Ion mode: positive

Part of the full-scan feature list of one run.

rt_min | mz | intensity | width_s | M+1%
11.10 | 186.960 | 4.4e1 | 4 | -
11.10 | 138.974 | 7.1e0 | 3 | -
11.11 | 469.240 | 1.3e1 | 5 | -
11.11 | 109.517 | 7.1e0 | 5 | -
11.12 | 334.247 | 3.1e1 | 5 | -
11.12 | 100.015 | 1.6e1 | 3 | -
11.12 | 117.967 | 9.1e0 | 4 | -
11.12 | 101.510 | 7.1e0 | 4 | -
11.13 | 159.971 | 1.7e1 | 4 | -
11.14 | 110.019 | 5.1e1 | 30 | -
11.14 | 241.887 | 2.5e1 | 8 | -
11.15 | 186.963 | 4.0e1 | 5 | -
11.15 | 143.962 | 2.7e1 | 5 | -
11.15 | 158.006 | 8.1e0 | 6 | -
11.16 | 112.959 | 1.9e1 | 3 | -
11.16 | 114.016 | 7.1e0 | 5 | -
11.18 | 184.982 | 2.3e1 | 4 | -
11.19 | 113.017 | 1.9e1 | 8 | -
11.20 | 241.887 | 2.5e1 | 8 | -
11.20 | 115.964 | 1.9e1 | 6 | -
11.21 | 334.246 | 2.7e1 | 4 | -
11.22 | 479.306 | 3.0e1 | 3 | -
11.23 | 412.208 | 7.1e0 | 6 | -
11.25 | 165.985 | 9.5e0 | 3 | -
11.26 | 580.279 | 1.5e1 | 9 | -
11.26 | 100.011 | 1.5e1 | 13 | -
11.26 | 637.216 | 1.0e1 | 5 | -
11.26 | 153.982 | 8.5e0 | 4 | -
11.26 | 354.282 | 1.2e1 | 5 | -
11.26 | 101.072 | 9.0e0 | 5 | -
11.27 | 561.274 | 1.4e1 | 4 | -
11.29 | 186.964 | 3.9e1 | 4 | -
11.29 | 112.519 | 1.7e1 | 6 | -
11.30 | 579.290 | 5.4e1 | 13 | -
11.30 | 523.301 | 2.6e1 | 6 | -
11.30 | 140.960 | 9.7e0 | 7 | -
11.30 | 469.252 | 7.1e0 | 3 | -
11.31 | 186.961 | 3.9e1 | 5 | -
11.31 | 115.965 | 2.4e1 | 8 | -
11.31 | 182.980 | 2.9e1 | 9 | -
11.31 | 165.987 | 1.1e1 | 2 | -
11.31 | 142.993 | 9.0e0 | 6 | -
11.32 | 154.991 | 2.6e1 | 5 | -
11.32 | 241.885 | 2.3e1 | 3 | -
11.32 | 261.231 | 1.2e1 | 4 | -
11.32 | 412.218 | 9.1e0 | 3 | -
11.33 | 117.963 | 1.0e1 | 4 | -
11.33 | 113.519 | 7.1e0 | 5 | -
11.34 | 140.998 | 2.0e1 | 4 | -
11.34 | 111.981 | 1.7e1 | 8 | -
11.34 | 101.012 | 7.1e0 | 5 | -
11.35 | 110.519 | 8.8e0 | 4 | -
11.37 | 114.972 | 8.7e0 | 5 | -
11.37 | 139.991 | 4.6e1 | 8 | -
11.37 | 113.969 | 4.4e1 | 3 | -
11.37 | 165.990 | 8.1e0 | 5 | -
11.38 | 130.968 | 3.0e1 | 20 | -
11.38 | 143.964 | 2.6e1 | 7 | -
11.39 | 113.018 | 1.8e1 | 4 | -
11.39 | 274.862 | 7.1e0 | 2 | -
11.40 | 353.276 | 4.3e1 | 14 | -
11.40 | 184.986 | 3.3e1 | 5 | -
11.40 | 632.201 | 1.8e1 | 6 | -
11.41 | 158.003 | 1.2e1 | 7 | -
11.41 | 275.207 | 1.2e1 | 6 | -
11.41 | 100.012 | 1.1e1 | 11 | -
11.41 | 637.202 | 1.0e1 | 5 | -
11.41 | 201.005 | 9.6e0 | 6 | -
11.41 | 569.234 | 9.1e0 | 2 | -
11.42 | 333.246 | 4.7e1 | 4 | -
11.42 | 140.998 | 1.9e1 | 4 | -
11.42 | 558.171 | 1.8e1 | 9 | -
11.42 | 101.073 | 1.0e1 | 3 | -
11.42 | 537.308 | 1.5e1 | 6 | -
11.42 | 562.217 | 9.1e0 | 5 | -
11.43 | 505.257 | 1.7e1 | 4 | -
11.43 | 337.274 | 1.5e1 | 3 | -
11.44 | 143.961 | 3.1e1 | 6 | -
11.45 | 334.255 | 1.1e1 | 5 | -
11.45 | 542.295 | 8.1e0 | 3 | -
11.46 | 489.264 | 1.8e1 | 3 | -
11.46 | 117.958 | 1.7e1 | 8 | -
11.47 | 113.014 | 2.0e1 | 5 | -
11.47 | 112.522 | 1.6e1 | 5 | -
11.47 | 130.010 | 7.1e0 | 6 | -
11.48 | 470.239 | 1.4e1 | 6 | -
11.48 | 110.518 | 1.1e1 | 5 | -
11.48 | 333.244 | 5.3e1 | 8 | -
11.48 | 186.964 | 3.5e1 | 7 | -
11.48 | 243.891 | 1.3e1 | 5 | -
11.48 | 559.175 | 8.1e0 | 4 | -
11.48 | 146.983 | 7.1e0 | 4 | -
11.49 | 154.996 | 3.1e1 | 5 | -
11.51 | 186.967 | 4.3e1 | 7 | -
11.51 | 145.941 | 1.9e1 | 4 | -
11.52 | 169.980 | 1.6e1 | 4 | -
11.52 | 334.245 | 1.3e1 | 5 | -
11.53 | 537.304 | 2.5e1 | 9 | -
11.53 | 619.247 | 1.0e1 | 5 | -
11.54 | 532.345 | 1.4e1 | 5 | -
11.54 | 159.975 | 1.0e1 | 5 | -
11.55 | 165.987 | 1.0e1 | 6 | -
11.56 | 505.263 | 2.0e1 | 6 | -
11.56 | 110.521 | 8.3e0 | 3 | -
11.56 | 538.307 | 8.1e0 | 5 | -
11.58 | 336.271 | 2.7e1 | 4 | -
11.58 | 102.095 | 1.4e1 | 5 | -
11.58 | 163.994 | 9.1e0 | 5 | -
11.59 | 522.348 | 2.8e1 | 5 | -
11.60 | 112.517 | 2.2e1 | 16 | -
11.60 | 261.226 | 1.7e1 | 4 | -
11.61 | 128.953 | 3.6e1 | 15 | -
11.61 | 113.018 | 2.2e1 | 9 | -
11.62 | 507.275 | 3.0e1 | 4 | -
11.62 | 243.216 | 8.1e0 | 5 | -
11.64 | 337.280 | 3.0e1 | 3 | -
11.64 | 568.229 | 1.4e1 | 6 | -
11.64 | 114.017 | 8.1e0 | 5 | -
11.64 | 125.967 | 7.1e0 | 3 | -
11.65 | 580.293 | 1.6e1 | 5 | -
11.65 | 508.300 | 7.1e0 | 3 | -
11.66 | 100.961 | 7.9e0 | 7 | -
11.67 | 354.275 | 2.3e1 | 4 | -
11.67 | 101.071 | 1.1e1 | 23 | -
11.68 | 117.966 | 9.6e0 | 4 | -
11.69 | 143.960 | 3.2e1 | 10 | -
11.69 | 140.996 | 1.9e1 | 6 | -
11.69 | 117.960 | 1.2e1 | 7 | -
11.69 | 100.012 | 1.3e1 | 5 | -
11.70 | 337.280 | 2.4e1 | 10 | -
11.71 | 101.507 | 9.1e0 | 17 | -
11.73 | 159.971 | 1.3e1 | 6 | -
11.74 | 241.892 | 3.3e1 | 5 | -
11.74 | 169.984 | 8.1e0 | 4 | -
11.75 | 184.987 | 3.3e1 | 18 | -
11.75 | 153.982 | 9.1e0 | 3 | -
11.75 | 142.992 | 1.7e1 | 3 | -
11.75 | 102.088 | 1.2e1 | 5 | -
11.76 | 114.971 | 7.9e0 | 8 | -
11.77 | 101.014 | 8.1e0 | 6 | -
11.78 | 182.976 | 2.8e1 | 4 | -
11.79 | 143.964 | 3.5e1 | 14 | -
11.79 | 454.292 | 9.1e0 | 6 | -
11.80 | 597.315 | 1.6e1 | 8 | -
11.80 | 137.976 | 1.0e1 | 3 | -
11.80 | 128.957 | 2.7e1 | 5 | -
11.80 | 165.993 | 1.4e1 | 5 | -
11.80 | 102.095 | 1.1e1 | 6 | -
11.81 | 496.351 | 2.4e1 | 5 | -
11.81 | 100.011 | 1.1e1 | 8 | -
11.82 | 113.018 | 2.0e1 | 6 | -
11.82 | 145.954 | 1.8e1 | 7 | -
11.82 | 140.953 | 8.1e0 | 3 | -
11.84 | 201.008 | 9.1e0 | 4 | -
11.85 | 111.986 | 1.3e1 | 4 | -
11.86 | 279.233 | 4.2e1 | 4 | -
11.86 | 130.968 | 3.2e1 | 5 | -
11.86 | 140.996 | 2.1e1 | 4 | -
11.86 | 154.996 | 2.1e1 | 4 | -
11.86 | 113.015 | 1.5e1 | 3 | -
11.86 | 508.284 | 9.1e0 | 5 | -
11.86 | 114.963 | 7.1e0 | 6 | -
11.87 | 128.952 | 2.9e1 | 11 | -
11.88 | 115.968 | 3.6e1 | 37 | -
11.88 | 182.981 | 2.6e1 | 6 | -
11.88 | 165.985 | 1.2e1 | 12 | -
11.89 | 243.887 | 1.8e1 | 6 | -
11.89 | 101.010 | 1.0e1 | 4 | -
11.90 | 223.983 | 1.2e1 | 3 | -
11.90 | 117.962 | 1.1e1 | 10 | -
11.91 | 335.261 | 4.5e1 | 7 | -
11.91 | 159.970 | 1.0e1 | 4 | -
11.92 | 112.519 | 2.3e1 | 23 | -
11.93 | 533.371 | 1.6e1 | 4 | -
11.94 | 498.394 | 2.5e1 | 3 | -
11.94 | 572.437 | 2.5e1 | 6 | -
11.94 | 616.469 | 1.4e1 | 8 | -
11.94 | 145.942 | 1.1e1 | 3 | -
11.94 | 511.404 | 1.0e1 | 4 | -
11.95 | 101.073 | 1.6e1 | 5 | -
11.95 | 142.962 | 8.2e0 | 4 | -
11.95 | 178.995 | 7.1e0 | 3 | -
11.96 | 528.415 | 4.8e1 | 6 | 31
11.97 | 117.962 | 1.5e1 | 6 | -
11.97 | 660.509 | 1.1e1 | 4 | -
11.98 | 140.998 | 2.7e1 | 14 | -
11.98 | 241.885 | 2.3e1 | 3 | -
11.98 | 322.302 | 1.8e1 | 3 | -
11.98 | 542.434 | 1.6e1 | 5 | -
11.99 | 445.317 | 4.8e1 | 5 | 38
11.99 | 467.365 | 3.0e1 | 6 | -
11.99 | 381.342 | 2.6e1 | 5 | -
11.99 | 394.367 | 1.2e1 | 4 | -
11.99 | 102.092 | 1.1e1 | 5 | -
11.99 | 511.383 | 9.1e0 | 3 | -
12.00 | 291.258 | 3.3e1 | 4 | -
12.00 | 397.338 | 1.8e1 | 9 | -
12.00 | 507.275 | 1.2e1 | 5 | -
12.00 | 110.514 | 8.0e0 | 4 | -
12.00 | 101.011 | 7.1e0 | 5 | -
12.01 | 423.335 | 5.3e1 | 6 | -
12.01 | 313.237 | 4.3e1 | 6 | -
12.01 | 143.960 | 3.8e1 | 16 | -
12.01 | 433.246 | 1.9e1 | 8 | -
12.01 | 140.953 | 8.4e0 | 4 | -
12.02 | 349.287 | 1.6e1 | 6 | -
12.02 | 142.997 | 1.0e1 | 6 | -
12.02 | 396.340 | 5.5e1 | 6 | -
12.02 | 169.984 | 1.0e1 | 5 | -
12.03 | 125.967 | 9.1e0 | 6 | -
12.04 | 113.014 | 2.2e1 | 9 | -
12.06 | 366.330 | 5.4e1 | 3 | -
12.06 | 445.324 | 5.1e1 | 8 | -
12.06 | 484.388 | 4.9e1 | 6 | -
12.06 | 511.397 | 1.1e1 | 4 | -
12.06 | 556.453 | 9.1e0 | 5 | -
12.06 | 169.975 | 7.1e0 | 3 | -
12.07 | 184.987 | 4.0e1 | 11 | -
12.07 | 528.420 | 3.8e1 | 6 | -
12.07 | 572.443 | 2.7e1 | 5 | -
12.07 | 542.438 | 1.1e1 | 7 | -
12.08 | 410.357 | 4.7e1 | 8 | -
12.08 | 145.958 | 1.6e1 | 4 | -
12.08 | 269.217 | 7.8e0 | 5 | -
12.08 | 101.008 | 7.1e0 | 4 | -
12.08 | 424.365 | 5.1e1 | 10 | -
12.08 | 241.884 | 2.9e1 | 5 | -
12.08 | 130.967 | 2.2e1 | 5 | -
12.09 | 358.276 | 1.8e1 | 5 | -
12.09 | 144.988 | 1.1e1 | 4 | -
12.10 | 313.245 | 3.0e1 | 5 | -
12.10 | 441.376 | 2.4e1 | 6 | -
12.10 | 101.507 | 8.1e0 | 9 | -
12.11 | 410.352 | 5.5e1 | 12 | -
12.11 | 445.313 | 4.7e1 | 6 | 39
12.11 | 113.018 | 2.0e1 | 6 | -
12.12 | 313.232 | 2.3e1 | 4 | -
12.12 | 165.986 | 1.6e1 | 6 | -
12.13 | 393.333 | 1.6e1 | 7 | -
12.13 | 185.987 | 8.1e0 | 4 | -
12.13 | 396.335 | 5.1e1 | 3 | -
12.13 | 425.364 | 1.5e1 | 6 | -
12.13 | 411.379 | 1.4e1 | 5 | -
12.15 | 156.992 | 1.2e1 | 10 | -
12.15 | 460.330 | 1.1e1 | 3 | -
12.15 | 111.980 | 1.1e1 | 3 | -
12.15 | 112.960 | 1.1e1 | 4 | -
12.17 | 223.990 | 1.6e1 | 7 | -
12.17 | 124.958 | 8.1e0 | 4 | -
12.19 | 454.298 | 5.1e1 | 4 | -
12.19 | 182.975 | 3.4e1 | 10 | -
12.19 | 282.915 | 9.0e0 | 5 | -
12.20 | 101.071 | 1.1e1 | 11 | -
12.21 | 143.964 | 3.2e1 | 4 | -
12.21 | 117.960 | 1.3e1 | 3 | -
12.21 | 102.091 | 9.1e0 | 5 | -
12.21 | 110.523 | 8.1e0 | 6 | -
12.22 | 458.335 | 7.1e0 | 5 | -
12.23 | 165.991 | 2.1e1 | 7 | -
12.24 | 112.518 | 2.2e1 | 10 | -
12.24 | 366.379 | 8.1e0 | 5 | -
12.25 | 128.953 | 2.3e1 | 17 | -
12.25 | 394.351 | 1.4e1 | 5 | -
12.25 | 163.994 | 7.1e0 | 4 | -
12.27 | 169.977 | 9.1e0 | 5 | -
12.27 | 130.006 | 7.1e0 | 3 | -
12.28 | 454.367 | 1.3e1 | 5 | -
12.29 | 644.506 | 8.1e0 | 5 | -
12.30 | 140.994 | 2.8e1 | 8 | -
12.30 | 579.297 | 1.8e1 | 6 | -
12.30 | 101.504 | 8.1e0 | 9 | -
12.33 | 130.964 | 1.7e1 | 6 | -
12.34 | 115.967 | 3.3e1 | 24 | -
12.35 | 130.970 | 1.6e1 | 4 | -
12.35 | 142.992 | 1.2e1 | 2 | -
12.35 | 112.967 | 1.2e1 | 5 | -
12.35 | 454.389 | 9.1e0 | 3 | -
12.36 | 149.025 | 7.1e0 | 4 | -
12.37 | 125.971 | 1.2e1 | 7 | -
12.38 | 101.008 | 7.1e0 | 6 | -
12.40 | 184.986 | 4.8e1 | 19 | -
12.40 | 143.962 | 4.5e1 | 22 | -
12.41 | 243.892 | 2.4e1 | 5 | -
12.41 | 101.073 | 1.4e1 | 3 | -
12.41 | 440.361 | 1.0e1 | 5 | -
12.41 | 371.284 | 8.6e0 | 3 | -
12.41 | 140.998 | 3.1e1 | 8 | -
12.41 | 159.974 | 9.1e0 | 4 | -
12.42 | 128.957 | 2.3e1 | 4 | -
12.43 | 140.962 | 1.4e1 | 6 | -
12.43 | 144.986 | 1.2e1 | 4 | -
12.44 | 125.974 | 1.2e1 | 2 | -
12.45 | 145.958 | 1.9e1 | 6 | -
12.45 | 101.013 | 7.6e0 | 5 | -
12.46 | 165.989 | 2.0e1 | 16 | -
12.46 | 159.967 | 7.1e0 | 4 | -
12.47 | 523.373 | 2.5e1 | 3 | -
12.47 | 130.971 | 1.9e1 | 6 | -
12.48 | 140.996 | 3.1e1 | 4 | -
12.48 | 101.509 | 1.2e1 | 9 | -
12.49 | 128.949 | 1.9e1 | 5 | -
12.49 | 101.506 | 1.2e1 | 5 | -
12.50 | 512.415 | 1.6e1 | 6 | -
12.50 | 468.392 | 1.0e1 | 4 | -
12.51 | 144.984 | 1.2e1 | 3 | -
12.52 | 140.992 | 2.8e1 | 6 | -
12.52 | 335.264 | 1.7e1 | 5 | -
12.52 | 102.091 | 9.1e0 | 3 | -
12.52 | 114.974 | 7.6e0 | 10 | -
12.52 | 126.970 | 7.1e0 | 4 | -
12.52 | 128.953 | 2.4e1 | 4 | -
12.52 | 245.880 | 1.3e1 | 4 | -
12.52 | 125.971 | 1.0e1 | 6 | -
12.52 | 110.940 | 7.1e0 | 3 | -
12.53 | 561.405 | 1.1e1 | 4 | -
12.54 | 100.012 | 1.6e1 | 5 | -
12.54 | 557.450 | 8.1e0 | 3 | -
12.56 | 301.142 | 7.1e0 | 4 | -
12.58 | 513.412 | 8.1e0 | 4 | -
12.59 | 101.073 | 1.7e1 | 7 | -
12.59 | 125.967 | 1.5e1 | 2 | -
12.60 | 101.010 | 1.4e1 | 5 | -
12.60 | 140.957 | 1.3e1 | 7 | -
12.61 | 495.403 | 1.1e1 | 5 | -
12.62 | 407.337 | 1.0e1 | 3 | -
12.62 | 160.980 | 7.1e0 | 3 | -
12.63 | 112.962 | 1.1e1 | 5 | -
12.63 | 153.966 | 9.1e0 | 4 | -
12.63 | 438.386 | 7.1e0 | 5 | -
12.64 | 143.961 | 3.7e1 | 8 | -
12.64 | 473.347 | 2.4e1 | 9 | -
12.65 | 143.969 | 3.2e1 | 6 | -
12.66 | 102.131 | 7.1e0 | 3 | -
12.67 | 113.966 | 4.6e1 | 20 | -
12.67 | 158.963 | 4.3e1 | 10 | -
12.67 | 113.015 | 2.6e1 | 43 | -
12.67 | 145.956 | 2.3e1 | 4 | -
12.67 | 149.028 | 2.1e1 | 3 | -
12.68 | 517.376 | 1.0e1 | 3 | -
12.68 | 380.341 | 8.0e0 | 7 | -
12.69 | 140.961 | 1.1e1 | 4 | -
12.70 | 140.998 | 3.5e1 | 7 | -
12.70 | 101.507 | 1.6e1 | 6 | -
12.71 | 284.923 | 1.0e1 | 5 | -
12.71 | 125.975 | 9.1e0 | 5 | -
12.71 | 126.964 | 7.1e0 | 8 | -
12.72 | 137.970 | 1.5e1 | 4 | -
12.73 | 111.868 | 7.1e0 | 5 | -
12.73 | 158.968 | 4.5e1 | 8 | -
12.73 | 128.952 | 1.7e1 | 19 | -
12.73 | 101.071 | 1.6e1 | 9 | -
12.75 | 184.987 | 4.8e1 | 19 | -
12.75 | 430.325 | 1.1e1 | 3 | -
12.75 | 110.520 | 7.1e0 | 3 | -
12.76 | 245.875 | 1.6e1 | 2 | -
12.77 | 424.371 | 1.3e1 | 9 | -
12.79 | 429.325 | 3.7e1 | 4 | -
12.79 | 115.969 | 2.9e1 | 4 | -
12.79 | 468.399 | 1.9e1 | 4 | -
12.79 | 451.364 | 1.2e1 | 9 | -
12.80 | 313.913 | 1.2e1 | 4 | -
12.80 | 130.974 | 1.0e1 | 4 | -
12.82 | 142.988 | 1.7e1 | 4 | -
12.83 | 137.964 | 1.0e1 | 6 | -
12.83 | 178.984 | 8.1e0 | 5 | -
12.84 | 241.889 | 2.8e1 | 7 | -
12.84 | 182.976 | 4.2e1 | 10 | -
12.84 | 178.996 | 8.1e0 | 5 | -
12.85 | 424.362 | 1.6e1 | 6 | -
12.86 | 143.963 | 4.1e1 | 5 | -
12.86 | 452.413 | 1.3e1 | 4 | -
12.86 | 496.411 | 7.1e0 | 5 | -
12.87 | 100.014 | 2.4e1 | 6 | -
12.87 | 565.209 | 8.6e0 | 6 | -
12.87 | 130.963 | 8.1e0 | 6 | -
12.87 | 110.979 | 7.1e0 | 4 | -
12.88 | 184.990 | 4.4e1 | 3 | -
12.88 | 145.954 | 2.0e1 | 2 | -
12.88 | 102.093 | 9.1e0 | 9 | -
12.90 | 408.374 | 2.1e1 | 4 | -
12.90 | 137.968 | 1.4e1 | 5 | -
12.90 | 110.020 | 3.5e1 | 55 | -
12.90 | 338.284 | 1.5e1 | 4 | -
12.90 | 111.977 | 1.2e1 | 3 | -
12.90 | 167.989 | 8.1e0 | 8 | -
12.90 | 142.959 | 8.1e0 | 3 | -
12.90 | 340.357 | 7.1e0 | 9 | -
12.91 | 140.997 | 3.9e1 | 11 | -
12.91 | 363.311 | 2.3e1 | 8 | -
12.91 | 509.290 | 2.2e1 | 12 | 41
12.91 | 124.957 | 8.1e0 | 6 | -
12.94 | 115.965 | 3.4e1 | 20 | -
12.94 | 256.910 | 1.5e1 | 3 | -
12.94 | 101.507 | 1.1e1 | 4 | -
12.95 | 113.967 | 3.9e1 | 12 | -
12.95 | 385.302 | 2.4e1 | 4 | -
12.95 | 142.988 | 1.8e1 | 7 | -
12.95 | 141.986 | 4.2e1 | 4 | -
12.95 | 408.365 | 2.2e1 | 4 | -
12.95 | 126.971 | 7.1e0 | 6 | -
